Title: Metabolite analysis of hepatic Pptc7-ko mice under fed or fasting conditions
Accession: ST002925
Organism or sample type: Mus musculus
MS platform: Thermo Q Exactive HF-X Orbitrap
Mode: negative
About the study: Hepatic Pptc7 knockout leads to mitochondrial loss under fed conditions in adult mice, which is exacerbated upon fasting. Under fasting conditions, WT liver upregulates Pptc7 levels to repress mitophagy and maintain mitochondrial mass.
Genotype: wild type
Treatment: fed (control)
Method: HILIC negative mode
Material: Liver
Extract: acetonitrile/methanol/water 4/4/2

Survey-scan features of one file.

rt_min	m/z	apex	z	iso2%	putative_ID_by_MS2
8.10	134.8936	3.6e7	-	-
8.10	209.9484	2.9e7	1	13
8.10	208.9852	2.7e7	-	-	C6H6ClO6-
8.10	218.1028	2.7e7	1	-	pantothenic acid, C9H17NO5 [M-H]-
8.10	197.8072	2.6e7	1	47
8.10	195.8102	1.9e7	-	-
8.10	82.9530	1.2e7	-	-
8.10	136.8906	1.2e7	-	-
8.10	173.0083	1.1e7	1	-
8.10	99.0077	1.1e7	1	-
8.10	112.9869	9.2e6	1	-
8.10	210.9822	9.1e6	-	-
8.10	111.0077	9.0e6	1	-
8.10	129.0183	8.9e6	1	-
8.10	582.3775	7.7e6	1	6
8.11	255.8217	1.5e7	-	-
8.11	257.8187	1.4e7	-	-
8.11	169.8332	1.2e7	-	-
8.11	190.8584	6.9e6	-	-
8.11	171.8306	6.3e6	-	-
8.11	578.3459	1.3e7	1	-
8.11	167.8360	7.4e6	-	-
8.13	554.3461	5.8e7	1	5
8.13	480.3091	2.4e7	1	4
8.13	123.9010	1.8e7	-	-
8.13	125.8988	1.0e7	1	28
8.14	254.0150	2.7e7	1	2
8.20	164.0708	2.9e7	1	-	C9H11NO2 [M-H]-
8.20	189.0397	7.9e6	1	-	C7H9O6-
8.22	114.9352	7.5e6	1	45
8.26	80.9641	5.9e6	-	-
8.38	130.0863	9.5e7	1	-	C6H12NO2-
8.38	212.0898	5.8e6	1	-
8.52	203.0819	1.8e7	1	-	Tryptophan, C11H12N2O2 [M-H]-
8.52	236.0043	1.5e7	1	2	C6H6NO9-
8.63	235.9732	6.1e6	1	-
8.64	146.9650	8.9e7	-	-
8.66	156.9899	7.5e6	-	-
8.68	223.0194	5.3e6	-	-
8.87	148.0427	1.1e7	1	5
9.04	141.0160	1.7e8	1	-
9.08	217.0025	4.9e7	-	-
9.08	201.0249	2.1e7	-	-
9.23	119.0339	3.6e7	-	-
9.24	116.0707	4.2e7	1	-
9.26	215.0323	6.0e7	1	34
9.26	242.0514	5.7e7	1	2
9.27	113.0234	3.1e7	1	1
9.27	239.0769	2.9e7	-	-
9.29	71.0128	1.8e7	1	-
9.31	128.0343	1.3e7	1	-	C5H6NO3-
9.34	179.0553	5.1e7	-	-
9.34	161.0446	1.7e7	1	-
9.34	143.0340	8.6e6	-	-
9.35	101.0234	1.5e7	-	-
9.37	221.0661	8.2e6	1	2
9.40	180.0658	2.0e7	1	-	Tyrosine, C9H11NO3 [M-H]-
9.47	187.0716	1.9e7	1	-	Aceglutamide, C7H12N2O4 [M-H]-
9.50	238.0928	9.0e6	-	-	C8H16NO7-
9.57	167.0202	9.3e6	-	-	C5H4N4O3 [M-H]-
9.60	146.9650	5.4e7	-	-
9.76	254.0150	4.2e7	1	2
9.76	226.9959	8.6e6	-	-
9.78	181.0280	1.5e7	1	5
9.79	236.0043	1.6e7	1	-
9.79	135.0289	1.5e7	1	1	Threonic acid, C4H8O5 [M-H]-
9.79	114.0550	1.4e7	1	-
9.79	142.9976	1.4e7	1	-	C5H3O5-
9.79	514.6724	7.6e6	2	-
9.83	175.0240	5.8e8	1	1
9.83	238.0200	1.1e7	1	-
9.84	102.0550	7.9e6	1	-
9.84	500.6571	7.7e6	2	-
9.87	87.0077	2.4e7	1	-
9.87	115.0026	1.3e7	-	-
9.95	357.0888	6.3e6	1	3
9.96	245.0428	4.1e7	1	2
9.96	116.9275	6.6e6	-	-
9.97	195.0503	9.5e7	1	1	C6H12O7 [M-H]-
9.97	235.9531	1.3e7	-	-
9.97	586.0956	7.4e6	1	4	C17H26N5O14P2-
9.99	313.9307	1.1e7	-	-
10.00	172.9571	3.1e7	-	-
10.00	232.9242	1.3e7	-	-
10.01	146.9650	3.5e7	-	-
10.01	154.9464	5.6e6	-	-
10.04	241.0115	6.3e6	1	-	C6H10O8P-
10.06	124.0947	5.8e6	-	-
10.08	206.0098	6.4e6	-	-
10.11	499.0511	1.6e7	1	17
10.11	271.0038	1.2e7	-	-
10.11	124.0064	1.8e9	1	4
10.11	249.0217	1.3e8	1	9
10.11	125.0057	1.4e7	-	-
10.12	79.9563	6.8e7	-	-
10.12	125.0033	5.8e6	-	-
10.16	348.0868	1.2e8	1	4
10.17	175.0240	8.5e6	1	-
10.18	572.0801	4.1e7	1	4
10.19	134.8936	6.8e6	-	-
10.20	286.0600	2.3e8	1	4
10.20	166.0171	6.9e7	1	4	C4H8NO4S-
10.21	116.9275	8.5e6	-	-
10.21	383.1141	5.8e6	1	4	S-adenosylhomocysteine, C14H20N6O5S [M-H]-
10.24	217.0025	6.6e6	-	-
10.26	146.9650	2.5e7	-	-
10.28	130.0499	1.2e7	1	-
10.30	348.0868	1.5e7	1	5
10.31	664.1178	3.3e7	1	6
10.31	161.0446	2.7e7	1	1	Meglutol, C6H10O5 [M-H]-
10.31	224.0229	8.9e6	1	5
10.32	195.0503	3.1e7	1	1	C6H12O7 [M-H]-
10.32	417.5711	1.2e7	2	-
10.32	376.1359	6.8e6	1	2
10.32	267.0720	5.8e6	1	-	C9H15O9-
10.33	118.0499	2.3e7	1	1
10.37	146.9650	3.6e7	1	1
10.38	235.9532	2.0e7	-	-
10.38	170.0426	5.5e6	1	-
10.39	88.0394	2.6e8	1	-
10.44	286.0600	4.1e7	1	4	C8H16NO8S-
10.44	313.9308	1.6e7	-	-
10.45	320.0919	1.7e7	1	4
10.45	324.0933	8.3e6	1	3	N-Glycolylneuraminic acid, C11H19NO10 [M-H]-
10.46	145.0133	1.0e7	1	-	C5H5O5-
10.46	101.0234	9.1e6	1	-	C4H5O3-
10.47	130.0612	1.1e7	1	3	C4H8N3O2-
10.48	94.9795	9.7e6	-	-
10.50	202.0714	7.0e6	1	-	C8H12NO5-
10.51	208.9340	6.0e6	-	-
10.51	232.9243	1.8e7	-	-
10.51	310.9018	6.5e6	-	-
10.51	292.8913	6.0e6	-	-
10.56	188.0557	7.2e7	1	1	N-acetyl-dl-glutamic acid, C7H11NO5 [M-H]-
10.56	403.5553	1.4e7	2	-
10.57	249.0547	1.0e7	1	5	gamma-Glutamylcysteine, C8H14N2O5S [M-H]-
10.59	125.0169	4.3e7	1	4
10.59	161.0447	1.1e7	1	-	C6H9O5-
10.59	98.0059	8.0e6	-	-
10.59	228.0808	7.6e6	1	5
10.60	117.0183	3.3e8	1	1
10.60	73.0284	2.1e7	1	-
10.60	99.0077	7.9e6	-	-	C4H3O3-
10.61	174.0400	3.0e7	1	1
10.61	179.0553	2.8e7	1	-
10.61	108.0114	2.3e7	1	5
10.61	193.0347	2.2e7	1	2	C6H9O7-
10.61	239.0769	1.9e7	1	-
10.62	82.9531	1.7e7	-	-
10.62	213.0069	6.3e6	-	-
10.62	84.9501	6.2e6	-	-
10.63	288.1200	1.2e8	1	1
10.63	147.0289	1.0e8	1	1	C5H7O5-
10.63	135.0289	9.1e7	1	1	Threonic acid, C4H8O5 [M-H]-
10.63	558.0644	7.5e7	1	5	C15H22N5O14P2-
10.63	194.9052	2.5e7	-	-
10.63	481.0498	6.8e6	1	-
10.63	207.0140	5.7e6	-	-
10.64	173.0083	1.9e7	1	-
10.64	129.0183	1.9e7	1	-
10.64	202.9776	1.5e7	-	-
10.64	273.0379	1.4e7	1	-
10.65	606.0745	2.1e8	1	5
10.65	302.5334	6.1e7	2	-
10.65	684.0514	6.7e6	1	-
10.65	628.0562	5.4e6	1	-
10.65	406.0012	5.4e6	1	-
10.66	468.1288	7.5e6	-	-
10.68	305.9783	7.2e6	1	-
10.70	305.7289	2.3e7	1	-
10.70	306.4190	1.4e7	1	-
10.70	254.0778	1.2e7	1	-	C10H12N3O5-
10.70	228.0986	7.8e6	1	-	C9H14N3O4-
10.70	210.0878	7.1e6	1	-	C9H12N3O3-
10.71	306.0763	2.8e9	1	4
10.71	272.0887	1.0e8	1	2	C10H14N3O6-
10.71	613.1600	2.8e7	1	14
10.71	328.0580	1.8e7	1	4
10.71	288.0658	1.7e7	1	5	C10H14N3O5S-
10.71	306.4305	7.4e6	-	-
10.71	143.0452	6.7e6	-	-
10.72	145.0609	5.8e8	1	1	Glutamine, C5H10N2O3 [M-H]-
10.72	127.0503	2.9e7	1	2	C5H7N2O2-
10.72	382.5499	2.0e7	2	-
10.73	131.0340	1.1e7	1	-	C5H7O4-
10.77	308.9917	1.1e7	1	3
10.77	236.9875	6.7e6	-	-
10.78	133.0133	8.8e8	1	1
10.78	89.0234	2.2e7	-	-
10.78	71.0127	7.7e6	1	-
10.79	115.0027	5.8e7	1	1
10.80	232.9243	1.3e7	-	-
10.80	132.9139	9.5e6	-	-
10.82	351.0567	6.2e7	1	3
10.83	131.0453	8.4e6	1	-
10.84	282.0200	1.4e7	2	-
10.85	565.0479	3.3e8	1	4	Uridine diphosphate glucose, C15H24N2O17P2 [M-H]-
10.85	74.0237	9.1e7	1	-
10.85	587.0296	8.6e6	1	6
10.88	146.0450	8.9e8	1	1	C5H9NO4 [M-H]-
10.88	102.0550	7.7e7	1	-
10.88	128.0344	6.8e7	1	1
10.88	104.0343	2.3e7	1	-
10.90	132.0293	1.6e8	1	1
10.90	540.0540	7.6e7	1	4
10.90	662.1020	3.6e7	1	6
10.90	88.0394	2.0e7	-	-
10.90	355.0880	1.6e7	1	3	C12H19O12-
10.95	346.0555	4.6e8	1	2
10.96	693.1189	1.0e7	1	7	C20H27N10O14P2-
10.97	424.0331	7.9e7	1	3
10.97	332.0305	3.3e7	2	-
10.97	333.0590	1.9e7	1	3
10.97	406.0222	1.2e7	1	-
10.97	502.0103	9.9e6	1	9
10.97	665.0687	6.1e6	1	9
10.98	351.0976	1.4e7	1	4
11.01	235.9532	1.3e7	-	-
11.01	208.9340	6.5e6	-	-
11.02	154.0613	1.1e7	1	-	C6H9N3O2 [M-H]-
11.02	331.1257	1.0e7	1	-
11.02	370.8684	5.8e6	1	16
11.04	304.1148	7.1e6	1	-
11.04	174.0512	6.5e6	1	-
11.05	194.9052	3.6e7	-	-
11.05	310.9019	1.4e7	-	-
11.05	270.9252	1.4e7	-	-
11.05	292.8914	1.2e7	-	-
11.05	195.9051	5.5e6	1	-
11.05	236.9875	5.3e6	-	-
11.06	629.1349	1.3e7	1	6
11.06	292.9457	6.8e6	-	-
11.06	404.0509	6.1e6	1	-
11.06	96.9591	4.7e8	1	5
11.06	174.9366	1.0e8	-	-
11.06	232.9243	4.7e7	-	-
11.06	252.9145	4.4e7	-	-
11.06	176.9328	6.5e6	-	-
11.06	175.9362	6.1e6	-	-
11.06	254.9110	5.4e6	-	-
11.07	253.0385	9.0e6	1	-
11.07	233.9238	7.2e6	-	-
11.10	160.0607	9.4e7	1	1
11.10	88.0393	1.5e7	-	-
11.10	175.0240	1.5e7	1	-
11.10	235.9532	1.2e7	-	-
11.12	289.0676	1.1e7	1	-
11.12	203.0667	6.3e6	1	-
11.14	323.0284	3.4e8	1	2
11.14	112.9362	1.5e8	-	-
11.14	401.0057	1.0e8	1	3
11.14	114.9320	1.4e7	-	-
11.14	382.9951	1.3e7	1	-
11.14	647.0645	7.9e6	1	7
11.15	478.9830	1.9e7	1	7
11.15	422.9537	5.4e6	1	-
11.16	494.9878	7.7e6	1	-
11.16	435.0208	5.4e6	1	-
11.17	284.9500	8.3e6	-	-
11.18	110.9842	1.1e8	1	1
11.18	266.9397	8.6e7	-	-
11.18	78.9580	8.2e7	-	-
11.18	222.9773	1.9e7	1	-
11.18	210.9099	1.5e7	-	-
11.18	362.9276	1.3e7	1	11
11.18	326.9064	1.1e7	1	9
11.18	344.9171	1.1e7	1	10
11.18	267.9390	8.2e6	1	4
11.18	268.9364	6.2e6	-	-
11.19	188.9619	2.2e8	1	3
11.19	282.9444	5.4e7	-	-
11.19	342.9110	2.9e7	1	-
11.19	189.9613	1.1e7	-	-
11.19	288.8877	9.3e6	1	-
11.19	264.9338	7.6e6	-	-
11.21	289.0097	5.6e7	1	-
11.21	402.9946	2.0e7	1	3
11.21	300.0006	1.3e7	2	-
11.21	289.5114	9.5e6	2	-
11.22	579.0271	1.1e8	1	5	Uridine 5'-diphosphoglucuronic acid, C15H22N2O18P2 [M-H]-
11.22	375.9920	1.0e7	1	-
11.23	426.0220	1.1e8	1	2
11.23	503.9993	2.7e7	1	5
11.23	225.0069	1.0e7	1	4
11.24	82.9531	2.0e7	-	-
11.24	84.9501	7.1e6	-	-
11.24	88.9870	6.8e6	-	-
11.25	326.9609	4.7e7	-	-
11.25	347.0395	3.5e7	1	2	Inosine-5'-monophosphate, C10H13N4O8P [M-H]-
11.25	425.0170	8.7e6	-	-
11.25	422.9488	5.8e6	1	14
11.28	171.0056	6.3e8	1	1
11.28	248.9834	2.3e8	-	-
11.28	343.0198	9.4e7	1	3
11.28	212.9620	6.5e7	1	3
11.28	402.9866	5.7e7	1	2
11.28	366.9653	1.9e7	1	-
11.28	270.9315	1.9e7	-	-
11.28	384.9761	1.3e7	1	-
11.28	444.9427	1.2e7	1	7
11.28	426.9319	1.1e7	1	5
11.28	348.9086	8.0e6	1	6
11.28	250.9801	7.1e6	-	-
11.28	96.9686	5.9e6	-	-
11.29	230.9727	1.4e7	-	-
11.29	249.9830	8.7e6	-	-
11.31	191.0190	7.8e7	1	1	Citric acid, C6H8O7 [M-H]-
11.31	146.0450	1.5e7	1	-
11.31	344.9713	7.2e6	1	6
11.31	371.5379	7.0e6	2	-
11.31	404.9381	6.0e6	1	-
11.31	111.0078	5.9e6	1	-
11.32	84.9501	6.2e6	-	-
11.33	229.0115	1.7e7	1	1
11.34	214.0481	9.7e7	1	1
11.39	235.9532	2.1e7	-	-
11.39	146.9651	5.6e6	-	-
11.45	505.9884	7.9e6	1	3
11.46	208.9341	1.1e7	-	-
11.48	445.0529	1.0e7	1	3	Cdp-ethanolamine, C11H20N4O11P2 [M-H]-
11.50	259.0222	2.6e7	1	-
11.51	232.9243	4.0e7	-	-
11.51	313.9309	1.9e7	-	-
11.51	310.9020	1.6e7	-	-
11.51	292.8914	1.4e7	-	-
11.51	370.8685	1.3e7	1	16
11.51	173.9567	7.7e6	1	5
11.52	172.9571	7.2e7	-	-
11.52	232.9786	1.2e7	-	-
11.52	391.9081	6.1e6	1	-
11.52	233.9238	6.0e6	1	-
11.53	94.9796	1.6e7	-	-
11.55	289.0329	4.0e7	1	2	C7H14O10P-
11.56	322.0444	1.7e7	1	-
11.56	367.0100	1.2e7	1	-
11.57	362.0507	8.8e7	1	2
11.57	422.0875	2.1e7	1	4
11.57	440.0279	1.9e7	1	-
11.57	166.9743	1.4e7	1	-
11.57	244.9521	1.1e7	-	-
11.57	535.0845	6.8e6	2	-
11.60	78.9580	8.5e7	-	-
11.61	96.9686	2.2e8	1	1
11.61	174.9462	1.7e8	-	-
11.61	194.9459	3.0e7	-	-
11.61	314.8798	2.5e7	-	-
11.61	254.9130	2.4e7	-	-
11.61	374.8463	1.5e7	1	10
11.61	176.9352	1.1e7	-	-
11.61	275.1248	1.0e7	1	-
11.61	178.9719	8.0e6	-	-
11.61	434.8130	6.9e6	1	10
11.61	196.8942	6.7e6	-	-
11.61	176.9429	6.2e6	-	-
11.61	236.9023	5.8e6	-	-
11.61	216.9280	5.5e6	-	-
11.62	175.9457	8.5e6	-	-
11.66	96.9593	9.3e6	-	-
11.67	242.0796	5.4e7	1	1	C7H17NO6P-
11.68	191.0191	6.5e7	1	2	Citric acid, C6H8O7 [M-H]-
11.68	234.9134	5.8e7	-	-
11.68	316.1164	5.7e7	1	2
11.68	354.0723	2.2e7	1	2
11.68	432.0494	7.7e6	1	-
11.68	84.9501	6.4e6	-	-
11.69	252.9240	8.6e7	-	-
11.69	253.9235	8.4e6	-	-
11.69	235.9129	5.8e6	1	6
11.69	254.9208	5.5e6	-	-
11.70	312.8909	3.4e7	-	-
11.70	330.9014	2.6e7	1	8
11.70	194.9052	2.2e7	-	-
11.70	348.9119	8.1e6	1	9
11.70	294.8801	7.0e6	-	-
11.71	390.8682	9.3e6	1	10
11.71	408.8787	8.0e6	1	17
11.71	372.8571	5.9e6	1	-
11.72	189.0510	6.2e6	1	-
11.73	310.9019	1.1e7	-	-
11.73	292.8914	9.1e6	-	-
11.73	208.9340	7.0e6	-	-
11.73	370.8684	6.0e6	1	-
11.73	336.9996	5.5e6	1	-
11.75	259.0222	3.3e7	1	2
11.75	235.9532	1.3e7	-	-
11.76	313.9308	9.2e6	-	-
11.78	146.9651	1.5e7	-	-
11.81	154.9466	1.4e7	-	-
11.81	174.9534	5.8e6	-	-
11.81	333.0284	5.5e6	2	-
11.82	305.0686	6.3e7	2	-
11.82	611.1447	2.6e7	1	11
11.84	324.0465	2.3e7	2	-
11.84	649.1007	1.4e7	1	18
11.85	343.0243	1.4e7	2	-
11.85	154.0614	1.1e7	1	-	C6H9N3O2 [M-H]-
11.85	687.0566	5.8e6	1	26
11.94	159.9643	6.5e6	-	-
11.95	142.9743	7.1e6	1	-
11.97	156.9900	6.9e8	1	8
